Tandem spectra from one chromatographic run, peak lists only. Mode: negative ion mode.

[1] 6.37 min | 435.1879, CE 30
top, 50-100% at m/z 61.988.
high, 20-50% at m/z 71.031,99.046.
mid, 5-20% at m/z 282.276,353.973,375.072,113.915,69.080,167.046,65.057.

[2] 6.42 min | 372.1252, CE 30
top, 50-100% at m/z 115.922,99.927,69.006.
high, 20-50% at m/z 327.127,116.930.
mid, 5-20% at m/z 87.009,112.987,174.957,144.924,61.988.

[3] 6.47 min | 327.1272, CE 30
top, 50-100% at m/z 116.930,99.927,327.127.
high, 20-50% at m/z 115.922.
mid, 5-20% at m/z 242.986,146.940,59.014,174.956,191.947.
low, 0-5% at m/z 87.009.

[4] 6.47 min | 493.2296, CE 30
top, 50-100% at m/z 295.264,296.268,69.037.
high, 20-50% at m/z 61.988.
mid, 5-20% at m/z 87.009,301.247,484.748,112.986,86.047,161.106.

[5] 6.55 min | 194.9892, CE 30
top, 50-100% at m/z 130.993.
mid, 5-20% at m/z 92.930.
low, 0-5% at m/z 96.971,175.000,194.989.

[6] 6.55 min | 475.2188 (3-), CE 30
top, 50-100% at m/z 112.987.
high, 20-50% at m/z 315.761,520.700,143.072,219.272,440.327,165.042,783.059,128.161,313.571.

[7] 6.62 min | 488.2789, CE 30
top, 50-100% at m/z 295.264.
mid, 5-20% at m/z 192.008,488.278,296.267,61.988.
low, 0-5% at m/z 112.987,152.997.

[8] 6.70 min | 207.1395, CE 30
top, 50-100% at m/z 207.140.
high, 20-50% at m/z 162.984.
mid, 5-20% at m/z 118.994,163.005,186.999.
low, 0-5% at m/z 103.921,92.997,139.002,160.941,61.988.

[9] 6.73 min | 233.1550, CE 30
top, 50-100% at m/z 233.155.
low, 0-5% at m/z 96.971,83.051,164.958,100.927,116.922,99.927.

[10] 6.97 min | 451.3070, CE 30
top, 50-100% at m/z 61.988.
mid, 5-20% at m/z 112.987,400.468,142.054,87.009,146.967,171.076,140.054.
low, 0-5% at m/z 85.952.

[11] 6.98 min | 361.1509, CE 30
top, 50-100% at m/z 99.046,61.988.
high, 20-50% at m/z 87.009,112.987,336.689.
mid, 5-20% at m/z 89.899,89.884,206.927.

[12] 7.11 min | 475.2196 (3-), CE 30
top, 50-100% at m/z 112.987.
high, 20-50% at m/z 1238.476,144.993,110.359,565.250,1176.972,120.927,138.961,330.684,112.204.

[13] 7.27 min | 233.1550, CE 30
top, 50-100% at m/z 233.155.
low, 0-5% at m/z 96.971,83.051,164.958,112.987,186.947.

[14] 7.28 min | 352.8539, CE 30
top, 50-100% at m/z 61.988.
mid, 5-20% at m/z 87.009,139.078,68.946,248.996,273.335,200.999,115.020,269.174,51.022.

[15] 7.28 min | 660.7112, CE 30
top, 50-100% at m/z 639.842,136.916,138.965,446.059,245.841,190.008,61.988,117.066,227.910,102.083.

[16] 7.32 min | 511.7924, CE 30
top, 50-100% at m/z 61.988.
mid, 5-20% at m/z 355.854,364.865,320.021,455.981,315.666,295.157,103.901.

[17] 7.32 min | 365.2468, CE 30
top, 50-100% at m/z 61.988.
mid, 5-20% at m/z 57.034,221.004,241.010,317.131,250.968,97.067,83.023,88.978,50.043.

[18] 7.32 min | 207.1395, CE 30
top, 50-100% at m/z 207.140.
high, 20-50% at m/z 162.984.
mid, 5-20% at m/z 118.994,163.005.
low, 0-5% at m/z 61.988,139.002,103.921,166.993,160.948,187.000.

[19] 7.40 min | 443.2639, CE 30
top, 50-100% at m/z 112.987.
high, 20-50% at m/z 61.988,281.126,304.722,391.935.
mid, 5-20% at m/z 59.939,56.085,68.021,129.840.

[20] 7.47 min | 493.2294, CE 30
top, 50-100% at m/z 61.988,69.005.
mid, 5-20% at m/z 113.062,97.067,164.896,183.840,167.824,282.061,145.052,50.070.

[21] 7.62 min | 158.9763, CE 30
top, 50-100% at m/z 115.922.
mid, 5-20% at m/z 97.067,130.985,57.034.
low, 0-5% at m/z 116.922,101.025,116.929,115.077.

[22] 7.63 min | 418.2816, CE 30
top, 50-100% at m/z 61.988.
high, 20-50% at m/z 69.065.
mid, 5-20% at m/z 87.009,331.268,154.155,387.687,365.153,292.921,139.066,247.891.

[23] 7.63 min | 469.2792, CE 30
top, 50-100% at m/z 61.988,112.987,69.081.
high, 20-50% at m/z 69.079.
mid, 5-20% at m/z 305.001,68.996,361.356,241.052,189.131,156.068.

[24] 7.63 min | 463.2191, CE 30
top, 50-100% at m/z 69.077,61.988.
high, 20-50% at m/z 87.009.
mid, 5-20% at m/z 273.134,99.046,89.989,324.911,283.265,435.153,289.885.

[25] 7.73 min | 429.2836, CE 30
top, 50-100% at m/z 99.010,87.009.
high, 20-50% at m/z 112.987,61.988.
mid, 5-20% at m/z 68.996,70.932,179.924,101.120,239.229,164.964.

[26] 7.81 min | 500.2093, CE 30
top, 50-100% at m/z 68.990.
high, 20-50% at m/z 115.922,190.966,61.988.
mid, 5-20% at m/z 383.190,102.059,298.715,473.120,104.102,463.857.

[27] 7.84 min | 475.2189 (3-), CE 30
top, 50-100% at m/z 283.264,112.986,1144.667,1067.481,677.423,839.161,500.409,1299.718,613.032,99.871.

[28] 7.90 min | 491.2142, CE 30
top, 50-100% at m/z 69.009.
high, 20-50% at m/z 61.988,112.987.
mid, 5-20% at m/z 456.315,365.288,311.773.

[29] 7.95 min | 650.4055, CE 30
top, 50-100% at m/z 215.129.
high, 20-50% at m/z 255.233.
mid, 5-20% at m/z 61.988,197.119,271.029,576.854,271.741,355.240,56.923,114.914.

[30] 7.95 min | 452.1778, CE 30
top, 50-100% at m/z 61.988.
low, 0-5% at m/z 112.987,391.262,121.092,105.973,232.135,58.903,134.005,148.123,62.068.

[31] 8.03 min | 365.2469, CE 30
top, 50-100% at m/z 61.988.
mid, 5-20% at m/z 241.009,57.034,139.935,308.882,181.986,223.136,350.267,69.100.

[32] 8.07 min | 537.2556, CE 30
top, 50-100% at m/z 69.047,61.988,69.045.
mid, 5-20% at m/z 522.448,420.909,241.282,196.077,99.927,129.975,171.184.

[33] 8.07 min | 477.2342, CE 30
top, 50-100% at m/z 61.988.
mid, 5-20% at m/z 87.009,275.759,452.889,156.185,320.658,407.271,74.999,89.922,103.084.

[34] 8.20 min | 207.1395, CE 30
top, 50-100% at m/z 207.140.
high, 20-50% at m/z 162.984.
mid, 5-20% at m/z 118.994,61.988,163.005,103.921.
low, 0-5% at m/z 187.000,123.947,87.926,160.949.

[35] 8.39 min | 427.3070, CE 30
top, 50-100% at m/z 383.296.
high, 20-50% at m/z 68.976,61.988.
mid, 5-20% at m/z 112.987,53.077,190.804,257.063,123.973,68.973,365.081.

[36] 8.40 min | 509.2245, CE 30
top, 50-100% at m/z 68.972,61.988.
high, 20-50% at m/z 68.974.
mid, 5-20% at m/z 404.782,405.111,322.706,242.003,237.235,167.969,237.215.

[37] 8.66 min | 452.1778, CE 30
top, 50-100% at m/z 61.988.
mid, 5-20% at m/z 358.841,289.060,75.001,303.706,188.129,123.014,269.235.
low, 0-5% at m/z 228.153,56.925.

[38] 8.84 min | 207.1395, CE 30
top, 50-100% at m/z 207.140.
high, 20-50% at m/z 162.984.
mid, 5-20% at m/z 118.994,103.921,163.005,186.999.
low, 0-5% at m/z 61.988,139.002,160.948,166.993.

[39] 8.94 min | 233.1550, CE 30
top, 50-100% at m/z 233.155.
low, 0-5% at m/z 96.971,83.051,164.958,100.927,116.922.

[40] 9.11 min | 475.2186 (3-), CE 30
top, 50-100% at m/z 112.987.
high, 20-50% at m/z 998.917,841.876,1016.532,1240.232,116.284,539.815,726.784,667.072,334.546.

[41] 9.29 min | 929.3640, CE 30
top, 50-100% at m/z 78.959.
high, 20-50% at m/z 571.165,439.176,539.896,273.739,463.791,81.087,143.999,151.030,522.876.

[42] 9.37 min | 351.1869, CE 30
top, 50-100% at m/z 61.988.
mid, 5-20% at m/z 96.961,267.006,247.001,77.922,87.009,194.771.

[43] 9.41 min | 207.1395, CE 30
top, 50-100% at m/z 207.140.
high, 20-50% at m/z 162.984.
mid, 5-20% at m/z 118.994,163.005,103.921.
low, 0-5% at m/z 61.988,187.000,139.002,123.947,166.993.

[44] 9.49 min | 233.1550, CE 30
top, 50-100% at m/z 233.155.
low, 0-5% at m/z 96.971,83.051,164.958,164.945.

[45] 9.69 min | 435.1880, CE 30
top, 50-100% at m/z 61.988.
high, 20-50% at m/z 87.009.
mid, 5-20% at m/z 99.046,431.127,179.018,120.141,50.985.

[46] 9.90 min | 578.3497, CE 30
top, 50-100% at m/z 61.988.
mid, 5-20% at m/z 78.915,298.175,235.822,163.193,380.039,558.228,56.012,439.759,150.835.

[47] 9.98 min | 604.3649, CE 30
top, 50-100% at m/z 61.988.
mid, 5-20% at m/z 86.075,322.048,425.338,518.449,430.074,562.702,154.960,408.141,507.678.

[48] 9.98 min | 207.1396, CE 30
top, 50-100% at m/z 207.140.
high, 20-50% at m/z 162.984.
mid, 5-20% at m/z 118.994,163.005.
low, 0-5% at m/z 61.988,186.999,139.002,103.921,166.993,160.941.

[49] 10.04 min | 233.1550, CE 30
top, 50-100% at m/z 233.155.
low, 0-5% at m/z 96.971,83.051,164.958,186.948,212.999.

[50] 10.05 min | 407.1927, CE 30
top, 50-100% at m/z 61.988.
mid, 5-20% at m/z 113.062,95.051,112.987,87.009,404.402,279.732,161.144,234.989.

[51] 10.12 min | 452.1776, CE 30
top, 50-100% at m/z 61.988,69.020.
mid, 5-20% at m/z 69.022,112.987,89.001,178.186,103.072,98.084,176.911,88.965.

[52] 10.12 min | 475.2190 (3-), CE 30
top, 50-100% at m/z 112.987,837.941,239.068,329.102,848.440,230.632,510.274,170.069,122.568.

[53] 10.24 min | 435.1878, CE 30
top, 50-100% at m/z 61.988.
mid, 5-20% at m/z 87.009,333.266,112.986,64.956,156.959,131.075,105.029,79.047,187.068.

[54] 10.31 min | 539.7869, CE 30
top, 50-100% at m/z 61.988.
high, 20-50% at m/z 187.943.
mid, 5-20% at m/z 190.929,235.926,146.939,319.950,255.062,149.917,109.891,311.148.

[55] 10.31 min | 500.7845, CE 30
top, 50-100% at m/z 61.988.
high, 20-50% at m/z 68.996,112.987,67.090,201.942,100.986.
mid, 5-20% at m/z 58.992,57.896.

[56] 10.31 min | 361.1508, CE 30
top, 50-100% at m/z 68.972,99.046,61.988.
high, 20-50% at m/z 87.009.
mid, 5-20% at m/z 112.987,361.151,97.067,268.778,324.754,132.028.

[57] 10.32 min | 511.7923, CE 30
top, 50-100% at m/z 68.971,61.988,68.969.
mid, 5-20% at m/z 56.892,310.937,92.047,229.229,88.030.

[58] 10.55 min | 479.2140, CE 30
top, 50-100% at m/z 61.988.
mid, 5-20% at m/z 464.936,135.819,428.178,176.199,55.049.

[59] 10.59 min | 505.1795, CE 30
top, 50-100% at m/z 61.988.
high, 20-50% at m/z 345.187,470.566,404.836,108.991,167.058,79.100,325.243,173.202,157.074.

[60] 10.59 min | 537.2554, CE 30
top, 50-100% at m/z 69.013.
high, 20-50% at m/z 61.988.
mid, 5-20% at m/z 69.015,212.208,380.219,268.253,273.111,437.854,151.004,381.768.

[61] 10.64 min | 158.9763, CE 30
top, 50-100% at m/z 115.922.
high, 20-50% at m/z 97.067.
mid, 5-20% at m/z 130.985,57.034,101.025,115.077.
low, 0-5% at m/z 97.030,116.922,102.990,116.929.

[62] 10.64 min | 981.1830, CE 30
top, 50-100% at m/z 925.627,375.348,302.982,511.479,130.950,158.987.

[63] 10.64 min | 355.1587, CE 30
top, 50-100% at m/z 116.930,355.159.
high, 20-50% at m/z 99.927,115.922.
mid, 5-20% at m/z 68.999,343.158,61.988,231.006,210.999,69.001.

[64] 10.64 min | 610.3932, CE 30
top, 50-100% at m/z 69.007,61.988,355.159.
high, 20-50% at m/z 69.009.
mid, 5-20% at m/z 116.930,151.074,493.552,592.625,422.314,447.860.

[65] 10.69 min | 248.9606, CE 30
top, 50-100% at m/z 112.987.
mid, 5-20% at m/z 180.923.
low, 0-5% at m/z 99.927,61.988,154.975,115.922,96.971.

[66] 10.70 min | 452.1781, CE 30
top, 50-100% at m/z 61.988.
mid, 5-20% at m/z 112.987.
low, 0-5% at m/z 385.191,92.997,404.972.

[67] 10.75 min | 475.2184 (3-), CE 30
top, 50-100% at m/z 112.987,173.046.
high, 20-50% at m/z 475.220,99.046,1361.807,1184.550,143.072,1133.581,269.376,1315.729.

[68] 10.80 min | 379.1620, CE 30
top, 50-100% at m/z 174.957,61.988,68.979.
mid, 5-20% at m/z 197.987,268.016,80.966,99.046,113.062,251.302,113.115.

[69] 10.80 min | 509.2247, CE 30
top, 50-100% at m/z 61.988.
high, 20-50% at m/z 68.989,68.987.
mid, 5-20% at m/z 57.034,426.444,99.046,361.133,219.975,68.013,342.838.

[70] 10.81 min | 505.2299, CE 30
top, 50-100% at m/z 68.986.
high, 20-50% at m/z 68.984.
mid, 5-20% at m/z 459.091,163.020,379.377,51.963,258.303,57.080,231.985,59.915.

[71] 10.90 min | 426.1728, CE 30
top, 50-100% at m/z 61.988,115.922.
high, 20-50% at m/z 99.927.
mid, 5-20% at m/z 116.929,98.897,311.977,72.032,224.814,57.048,54.919.

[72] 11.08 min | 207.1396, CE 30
top, 50-100% at m/z 207.140,162.984.
mid, 5-20% at m/z 118.994,61.988,163.005,103.921.
low, 0-5% at m/z 186.999,123.947,139.002,87.926.

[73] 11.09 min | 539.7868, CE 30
top, 50-100% at m/z 68.919,61.988.
mid, 5-20% at m/z 146.939,187.942,162.935,112.987,251.991,167.003,331.234,165.883.

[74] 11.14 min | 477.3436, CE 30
top, 50-100% at m/z 61.988.
mid, 5-20% at m/z 87.009,212.769,396.685,471.922,206.955,389.352,264.308.

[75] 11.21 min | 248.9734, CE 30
top, 50-100% at m/z 248.973.
mid, 5-20% at m/z 112.987.
low, 0-5% at m/z 61.988.

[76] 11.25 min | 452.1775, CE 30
top, 50-100% at m/z 61.988.
high, 20-50% at m/z 112.987.
mid, 5-20% at m/z 111.121.
low, 0-5% at m/z 64.016.

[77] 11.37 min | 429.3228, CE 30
top, 50-100% at m/z 61.988,112.987.
high, 20-50% at m/z 386.448,416.702,107.008,88.936.

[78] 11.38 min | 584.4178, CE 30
top, 50-100% at m/z 99.010,61.988.
mid, 5-20% at m/z 305.761,68.914,553.824,130.971,74.057.

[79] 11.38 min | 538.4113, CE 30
top, 50-100% at m/z 99.010.
high, 20-50% at m/z 61.988.
mid, 5-20% at m/z 69.015,69.013.
low, 0-5% at m/z 55.019.

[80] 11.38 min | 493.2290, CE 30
top, 50-100% at m/z 69.011.
high, 20-50% at m/z 61.988.
mid, 5-20% at m/z 293.299,87.009,371.088,417.859,202.228,295.242,345.860,90.971.

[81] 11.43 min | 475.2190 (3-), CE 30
top, 50-100% at m/z 112.987.
high, 20-50% at m/z 1379.638,330.108,1073.177,1065.004,735.448,119.356,1002.457,1123.366,426.005.

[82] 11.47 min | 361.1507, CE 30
top, 50-100% at m/z 99.046,87.009.
high, 20-50% at m/z 112.987,61.988,97.067.
mid, 5-20% at m/z 113.062,275.988,325.961,77.981,89.059.

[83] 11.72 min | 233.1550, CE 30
top, 50-100% at m/z 233.155.
low, 0-5% at m/z 96.971,83.051,164.958,112.987.

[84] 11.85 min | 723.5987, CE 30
top, 50-100% at m/z 283.264.
mid, 5-20% at m/z 284.268.
low, 0-5% at m/z 68.993,68.991.

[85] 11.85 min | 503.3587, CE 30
top, 50-100% at m/z 69.068,69.066,87.009,190.966.
high, 20-50% at m/z 342.217,112.986,61.988,412.968.
mid, 5-20% at m/z 341.053,409.211.

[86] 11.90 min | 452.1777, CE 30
top, 50-100% at m/z 61.988,112.987.
mid, 5-20% at m/z 139.077,249.834,62.938,384.843,392.726.

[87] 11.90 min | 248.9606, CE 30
top, 50-100% at m/z 112.987.
low, 0-5% at m/z 180.923,96.971.

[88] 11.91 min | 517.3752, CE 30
top, 50-100% at m/z 68.957.
high, 20-50% at m/z 421.272,61.988.
mid, 5-20% at m/z 112.987,137.001,212.982,97.067,87.009,180.031,217.139.

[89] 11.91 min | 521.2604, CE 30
top, 50-100% at m/z 68.954.
high, 20-50% at m/z 112.987,87.009.
mid, 5-20% at m/z 95.051,361.245,474.998,454.313,99.046,61.988,240.085.

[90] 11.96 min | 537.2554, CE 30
top, 50-100% at m/z 61.988,87.009,99.046,112.987,123.919,339.318,398.444,493.599,141.088,159.067.

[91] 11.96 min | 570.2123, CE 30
top, 50-100% at m/z 68.933.
high, 20-50% at m/z 61.988.
mid, 5-20% at m/z 220.881,341.682,102.014,101.950,141.824,108.036,59.952,59.918.

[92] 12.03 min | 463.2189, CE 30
top, 50-100% at m/z 61.988.
high, 20-50% at m/z 87.009,97.067,113.062,273.135,257.139,166.865.
mid, 5-20% at m/z 101.980,288.775,451.743.

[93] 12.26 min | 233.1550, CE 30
top, 50-100% at m/z 233.155.
low, 0-5% at m/z 96.971,83.051,164.958.

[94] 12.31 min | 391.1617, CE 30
top, 50-100% at m/z 266.986,61.988,87.009.
high, 20-50% at m/z 113.062,186.940,99.046,145.051,107.939,316.850,97.067.

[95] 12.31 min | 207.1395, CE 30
top, 50-100% at m/z 207.139.
high, 20-50% at m/z 162.984.
mid, 5-20% at m/z 118.994,69.047,163.005.
low, 0-5% at m/z 139.002,186.999,61.988,69.049,166.993.

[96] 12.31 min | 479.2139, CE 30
top, 50-100% at m/z 69.045.
high, 20-50% at m/z 61.988.
mid, 5-20% at m/z 436.909,203.850,207.092,339.109,353.757,146.018.

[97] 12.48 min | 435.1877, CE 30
top, 50-100% at m/z 61.988,87.009.
high, 20-50% at m/z 51.029,268.074,131.836,303.070,183.983,85.890,86.960,69.084.

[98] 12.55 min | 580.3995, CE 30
top, 50-100% at m/z 520.377.
mid, 5-20% at m/z 224.070,61.988,293.903.

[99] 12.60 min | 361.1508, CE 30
top, 50-100% at m/z 99.046,112.987,87.009,97.067.
high, 20-50% at m/z 361.150,61.988.
mid, 5-20% at m/z 175.857,314.022,137.062,101.046.

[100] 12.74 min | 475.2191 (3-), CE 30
top, 50-100% at m/z 112.987,1353.374,1118.219,263.739.
high, 20-50% at m/z 875.710,127.659,695.476,205.792,281.499,112.238.

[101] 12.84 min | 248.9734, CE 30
top, 50-100% at m/z 248.973.
high, 20-50% at m/z 112.987.

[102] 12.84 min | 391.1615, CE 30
top, 50-100% at m/z 61.988,87.009.
high, 20-50% at m/z 266.987,112.987.
mid, 5-20% at m/z 209.030,127.041,286.992,124.947,307.973,99.046.

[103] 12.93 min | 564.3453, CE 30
top, 50-100% at m/z 564.346.
high, 20-50% at m/z 68.880,61.988.
low, 0-5% at m/z 87.009,95.041,468.523.

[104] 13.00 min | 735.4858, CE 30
top, 50-100% at m/z 68.890,269.212.
high, 20-50% at m/z 255.233.
mid, 5-20% at m/z 61.988,618.309,504.438,72.043,484.150,272.288,81.060.

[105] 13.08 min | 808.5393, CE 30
top, 50-100% at m/z 255.233.
high, 20-50% at m/z 227.202,295.228.
mid, 5-20% at m/z 61.988,322.268,634.019,683.918,411.882,522.331,213.047.

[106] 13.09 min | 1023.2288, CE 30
top, 50-100% at m/z 227.742,416.468,223.914,562.841,369.329,437.037,145.007,204.770,89.914,194.882.

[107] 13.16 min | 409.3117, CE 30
top, 50-100% at m/z 409.312.
low, 0-5% at m/z 61.988,304.983,302.907,85.962.

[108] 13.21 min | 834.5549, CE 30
top, 50-100% at m/z 253.217,281.249,295.228.
high, 20-50% at m/z 267.196.
mid, 5-20% at m/z 224.069,61.988,108.860,223.073,181.852,85.078.

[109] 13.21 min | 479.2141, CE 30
top, 50-100% at m/z 61.988.
high, 20-50% at m/z 227.768.
mid, 5-20% at m/z 290.036,57.034,310.932,257.909,220.119,153.148,98.039.

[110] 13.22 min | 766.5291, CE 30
top, 50-100% at m/z 255.233.
high, 20-50% at m/z 243.197.
mid, 5-20% at m/z 227.202,590.475,189.059,552.655,104.048,397.362.

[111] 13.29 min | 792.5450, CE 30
top, 50-100% at m/z 253.217.
high, 20-50% at m/z 271.228.
mid, 5-20% at m/z 69.959,281.249,255.233.
low, 0-5% at m/z 243.195,319.669,61.988.

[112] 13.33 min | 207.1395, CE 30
top, 50-100% at m/z 207.140.
high, 20-50% at m/z 162.984.
mid, 5-20% at m/z 118.994.
low, 0-5% at m/z 139.002,186.999,163.004,166.993,142.993,160.948,103.921.

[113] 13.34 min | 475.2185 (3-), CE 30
top, 50-100% at m/z 112.987.
high, 20-50% at m/z 1099.927,573.611.
mid, 5-20% at m/z 117.713,170.730,109.828,213.910,403.442,1133.144,279.044.

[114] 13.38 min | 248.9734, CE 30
top, 50-100% at m/z 248.973.
high, 20-50% at m/z 112.987.
low, 0-5% at m/z 228.991.

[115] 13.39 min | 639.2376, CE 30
top, 50-100% at m/z 61.988.
high, 20-50% at m/z 123.161,370.351,569.352,464.390,241.267,431.403,166.217,338.794,158.930.

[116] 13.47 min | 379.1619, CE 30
top, 50-100% at m/z 174.957,61.988.
high, 20-50% at m/z 197.987,268.016.
mid, 5-20% at m/z 181.045.

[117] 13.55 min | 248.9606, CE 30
top, 50-100% at m/z 112.987.
low, 0-5% at m/z 115.922,99.927.

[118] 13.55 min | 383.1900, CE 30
top, 50-100% at m/z 116.930,383.190.
high, 20-50% at m/z 99.927,115.922.
mid, 5-20% at m/z 371.190,353.179.
low, 0-5% at m/z 117.937,117.930,83.051,61.988.

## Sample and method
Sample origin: Homo sapiens
Acquired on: Thermo Q Exactive Orbitrap
Study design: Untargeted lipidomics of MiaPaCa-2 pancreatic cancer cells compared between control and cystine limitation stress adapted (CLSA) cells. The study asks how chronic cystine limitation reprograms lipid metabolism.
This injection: material: pancreatic cancer cells; extract: methanol/MTBE/water lipid extraction (upper MTBE phase); strain: MiaPaCa-2; chromatography: Reversed phase; Cadenza CD-C18 HPLC column (3.0 μm) 2.0 mm i.d. x 150 mm length (Imtakt, CD025)
Data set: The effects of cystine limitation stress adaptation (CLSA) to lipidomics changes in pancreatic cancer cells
